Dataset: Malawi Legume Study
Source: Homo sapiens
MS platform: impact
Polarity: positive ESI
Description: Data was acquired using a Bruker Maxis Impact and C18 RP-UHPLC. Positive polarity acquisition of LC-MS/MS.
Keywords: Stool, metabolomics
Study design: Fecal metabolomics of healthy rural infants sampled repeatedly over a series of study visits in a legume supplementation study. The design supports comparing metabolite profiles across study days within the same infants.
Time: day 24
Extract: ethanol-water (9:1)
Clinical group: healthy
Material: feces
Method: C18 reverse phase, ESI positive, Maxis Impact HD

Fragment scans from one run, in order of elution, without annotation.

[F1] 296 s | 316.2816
[81.0697,6]
[97.1027,4]
[105.0323,3]
[123.1158,4]
[147.1172,4]
[149.0596,100]
[150.0641,11]
[263.2379,15]
[264.2346,3]
[299.2576,3]

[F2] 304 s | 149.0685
[105.0334,100]
[121.0311,13]
[122.0175,11]
[140.9517,11]
[141.1191,15]

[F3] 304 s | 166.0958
[83.0630,8]
[84.9583,43]
[102.9692,20]
[124.0872,100]
[125.9854,9]
[131.0713,8]
[133.0255,11]
[149.0190,10]
[150.0449,10]
[166.0972,58]

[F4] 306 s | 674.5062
[117.0882,31]
[251.1883,32]
[315.0850,29]
[337.1031,100]
[365.1371,47]
[366.1413,36]
[612.0637,34]
[658.4927,39]
[662.8688,34]
[674.5143,66]

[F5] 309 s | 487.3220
[118.0503,9]
[177.0035,8]
[227.1061,9]
[288.1241,11]
[313.2780,11]
[316.1840,8]
[344.1700,9]
[407.0483,8]
[485.2555,8]
[487.3292,100]

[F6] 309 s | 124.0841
[107.0556,4]
[124.0867,100]

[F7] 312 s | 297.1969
[135.8217,10]
[155.1030,10]
[243.1360,11]
[253.1300,17]
[256.1643,10]
[261.9683,10]
[269.1681,15]
[273.0049,12]
[280.2633,59]
[297.1941,100]

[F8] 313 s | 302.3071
[105.0327,11]
[106.0845,10]
[139.1132,10]
[164.0779,10]
[199.1539,11]
[245.0693,10]
[254.0155,14]
[276.0101,11]
[284.3209,16]
[302.3083,100]

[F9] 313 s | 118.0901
[105.5175,4]
[118.0862,100]

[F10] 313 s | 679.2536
[230.0148,10]
[280.1627,11]
[294.2535,11]
[337.1021,52]
[364.9467,12]
[365.1358,100]
[366.1432,27]
[367.1492,9]
[638.0469,8]
[677.4366,12]

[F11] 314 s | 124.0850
[84.9587,3]
[99.9458,3]
[107.0617,3]
[119.0314,4]
[124.0868,100]

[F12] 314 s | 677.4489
[327.7617,13]
[334.0789,13]
[337.0981,43]
[365.1352,100]
[481.0207,13]
[575.1470,12]
[603.0200,14]
[651.3354,12]
[671.7011,12]
[677.4417,64]

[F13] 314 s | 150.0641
[77.0394,42]
[88.0380,15]
[90.9760,16]
[92.0484,19]
[95.0432,20]
[105.0378,100]
[106.0386,37]
[123.0805,23]
[132.0756,17]
[150.0623,75]

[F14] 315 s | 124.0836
[84.9628,6]
[104.0061,7]
[106.0430,8]
[109.0447,7]
[124.0865,100]

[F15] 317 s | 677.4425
[133.0899,9]
[337.1071,50]
[338.1011,7]
[365.1354,100]
[366.1380,13]
[387.2343,7]
[390.2695,8]
[459.7719,9]
[674.2898,8]
[677.4438,54]

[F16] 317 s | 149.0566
[105.0338,26]
[125.9563,4]
[126.9731,4]
[131.0211,5]
[146.0357,4]
[149.0594,100]

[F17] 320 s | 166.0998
[84.0424,8]
[84.9602,29]
[124.0859,73]
[125.9832,10]
[133.0172,7]
[142.0630,10]
[148.0854,11]
[149.0703,9]
[162.0072,27]
[166.0979,100]

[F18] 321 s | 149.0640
[91.0496,19]
[105.0317,100]
[132.0997,13]

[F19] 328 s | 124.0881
[83.0599,4]
[84.9608,5]
[124.0855,100]

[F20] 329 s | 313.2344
[84.9560,3]
[105.0336,16]
[149.0600,100]
[150.0626,6]
[153.1266,3]
[187.1098,3]
[198.0894,3]
[270.9902,3]
[311.1487,3]
[313.2362,57]

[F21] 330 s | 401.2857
[93.0330,7]
[236.9387,6]
[347.2560,7]
[354.2955,8]
[367.3195,7]
[384.3299,9]
[399.0940,7]
[399.2010,10]
[399.3028,14]
[401.2879,100]

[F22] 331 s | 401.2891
[133.0658,4]
[134.9943,5]
[173.0572,6]
[346.4308,5]
[377.0072,4]
[384.3186,8]
[399.2354,5]
[399.3111,13]
[399.3570,5]
[401.2868,100]

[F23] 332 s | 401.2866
[129.1067,9]
[133.0585,13]
[197.0137,9]
[257.1466,10]
[275.1489,11]
[294.2002,11]
[306.2856,9]
[348.1150,11]
[399.3073,26]
[401.2872,100]

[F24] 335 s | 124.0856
[110.0163,3]
[124.0867,100]

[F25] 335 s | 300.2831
[81.0683,6]
[85.0983,8]
[197.2450,4]
[252.2657,6]
[266.2741,4]
[282.2794,100]
[283.2867,19]
[284.2924,9]
[292.7147,5]
[298.3140,7]

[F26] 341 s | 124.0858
[123.0908,15]
[124.0357,6]
[124.0870,100]

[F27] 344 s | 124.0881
[77.8827,3]
[79.0546,2]
[84.9576,2]
[122.0639,2]
[124.0866,100]

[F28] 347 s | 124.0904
[108.5267,2]
[124.0872,100]

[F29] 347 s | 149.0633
[105.0308,100]
[106.0352,48]
[107.0236,38]
[109.0596,43]

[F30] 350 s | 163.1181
[105.0315,10]
[121.0684,5]
[121.0882,17]
[134.0982,8]
[141.0865,34]
[142.0949,8]
[148.0746,12]
[148.0949,6]
[149.1063,27]
[163.1174,100]

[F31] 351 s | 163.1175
[107.0597,4]
[121.0078,3]
[121.0707,4]
[124.0880,3]
[135.0841,4]
[141.0853,21]
[148.0737,10]
[149.1149,15]
[151.0469,4]
[163.1181,100]

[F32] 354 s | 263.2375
[81.0695,24]
[82.0736,10]
[95.0852,12]
[109.0990,12]
[123.1162,9]
[147.1198,10]
[161.1319,10]
[165.1646,12]
[245.2256,23]
[263.2398,100]

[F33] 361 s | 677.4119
[124.0789,9]
[210.9788,10]
[337.0612,10]
[337.1094,73]
[365.1328,100]
[366.1391,23]
[537.4945,13]
[631.3990,24]
[632.4003,11]
[677.4079,90]

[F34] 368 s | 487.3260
[140.0676,9]
[299.2558,12]
[313.1144,9]
[314.2773,11]
[332.1812,8]
[407.6561,9]
[433.5316,11]
[484.2870,8]
[485.2379,9]
[487.3250,100]

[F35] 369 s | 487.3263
[121.1005,9]
[163.1470,9]
[207.0254,13]
[299.2592,10]
[300.2586,10]
[300.9120,9]
[303.0558,12]
[316.3026,10]
[485.3479,10]
[487.3224,100]

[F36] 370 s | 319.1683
[104.1071,11]
[162.9440,10]
[172.0547,11]
[185.1443,10]
[265.1837,9]
[276.8757,10]
[277.1567,10]
[286.1615,13]
[298.1365,9]
[319.1689,100]

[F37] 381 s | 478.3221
[155.0113,8]
[271.1323,6]
[339.2832,21]
[419.2366,6]
[433.2391,9]
[434.2534,23]
[435.2823,8]
[462.3105,9]
[476.2738,10]
[478.3238,100]

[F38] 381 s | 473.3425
[116.9858,44]
[148.0051,42]
[197.1979,42]
[278.0240,58]
[299.2593,44]
[313.2713,100]
[320.1118,46]
[322.7321,58]
[455.2207,58]
[471.2939,51]

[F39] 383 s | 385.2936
[103.0485,8]
[123.0757,7]
[188.1045,6]
[217.0084,7]
[306.1128,12]
[355.1852,7]
[367.3288,6]
[376.2419,6]
[383.2781,6]
[385.2931,100]

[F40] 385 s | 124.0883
[83.0594,3]
[84.0536,2]
[124.0869,100]

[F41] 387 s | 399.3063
[85.0304,7]
[93.0712,7]
[145.0160,8]
[145.0549,7]
[220.0214,8]
[258.1103,7]
[379.2524,8]
[385.1168,8]
[397.1676,8]
[399.3067,100]

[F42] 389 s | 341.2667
[109.0985,6]
[163.0772,39]
[254.1183,9]
[283.2269,7]
[290.1828,9]
[301.0827,7]
[307.7140,6]
[310.3186,8]
[339.1140,23]
[341.2633,100]

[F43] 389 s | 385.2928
[80.9494,6]
[113.0596,6]
[181.1552,6]
[183.0616,10]
[193.1407,6]
[219.0309,8]
[324.3249,6]
[350.9373,11]
[383.3281,10]
[385.2917,100]

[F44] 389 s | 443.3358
[95.0854,8]
[101.0720,8]
[119.0529,8]
[143.1449,10]
[182.0818,10]
[223.1408,8]
[227.1296,8]
[341.2109,11]
[441.3234,17]
[443.3322,100]

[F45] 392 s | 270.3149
[85.1000,96]
[99.0781,47]
[119.0835,41]
[135.1223,70]
[148.0929,77]
[210.9352,40]
[213.1313,55]
[229.0058,47]
[230.1351,100]
[233.0493,55]

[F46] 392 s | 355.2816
[81.0760,8]
[123.1165,5]
[131.0824,6]
[154.1710,5]
[193.1006,6]
[229.0598,5]
[326.9149,5]
[333.3124,5]
[353.0792,12]
[355.2816,100]

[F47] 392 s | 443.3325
[125.0227,6]
[175.1456,4]
[194.0580,5]
[227.9494,5]
[315.0785,6]
[343.2234,7]
[366.3810,7]
[369.7359,6]
[386.9935,5]
[443.3359,100]

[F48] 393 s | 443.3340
[75.0405,4]
[90.9762,5]
[106.0476,4]
[184.0613,6]
[221.0632,4]
[298.9307,4]
[330.2022,6]
[405.1843,5]
[440.3114,5]
[443.3352,100]

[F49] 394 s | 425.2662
[87.0459,8]
[117.0923,7]
[152.9959,14]
[199.0000,13]
[363.7004,7]
[374.9031,10]
[378.3264,9]
[379.1690,7]
[423.1983,9]
[425.2703,100]

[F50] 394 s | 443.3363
[130.0954,3]
[158.9679,3]
[228.9033,3]
[253.9316,3]
[314.1759,3]
[326.8913,4]
[353.0295,3]
[423.3508,5]
[441.2107,3]
[443.3366,100]

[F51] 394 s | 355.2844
[146.0546,7]
[184.0856,9]
[203.0599,6]
[230.1394,10]
[246.1226,6]
[266.0402,7]
[274.9318,6]
[349.3059,9]
[353.2990,7]
[355.2810,100]

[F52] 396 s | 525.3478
[91.9140,15]
[104.1072,26]
[184.0755,86]
[244.1619,18]
[337.1063,16]
[485.2244,12]
[507.1877,12]
[522.3511,54]
[523.3661,23]
[525.3486,100]

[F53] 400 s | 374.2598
[112.0272,13]
[165.1681,15]
[179.1841,20]
[243.1515,24]
[245.2263,25]
[263.2385,14]
[318.0063,15]
[319.1906,16]
[337.1955,14]
[374.2634,100]

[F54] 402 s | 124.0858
[83.0608,5]
[96.0644,2]
[124.0875,100]

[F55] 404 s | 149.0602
[105.0355,18]
[149.0607,100]

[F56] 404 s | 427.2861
[83.0842,9]
[144.0985,13]
[153.0369,12]
[233.0223,11]
[266.2524,9]
[285.0652,9]
[337.3197,10]
[399.7728,12]
[425.2406,11]
[427.2836,100]

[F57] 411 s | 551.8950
[104.1068,45]
[135.0033,42]
[211.0392,45]
[235.1860,64]
[273.1974,47]
[290.1671,64]
[337.1067,67]
[360.6772,100]
[429.0909,47]
[529.2285,44]

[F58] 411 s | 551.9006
[97.0916,65]
[124.0495,59]
[184.0877,69]
[213.1598,71]
[215.1613,100]
[245.9625,57]
[348.2036,57]
[493.3360,57]
[548.9925,57]
[549.2489,61]

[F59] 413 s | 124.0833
[83.0611,100]
[84.0441,64]
[89.9434,60]
[113.9645,50]

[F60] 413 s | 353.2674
[79.0554,7]
[93.0546,7]
[112.0289,9]
[123.0402,7]
[169.0303,8]
[211.0583,7]
[292.1346,10]
[331.2922,16]
[339.2365,7]
[353.2644,100]
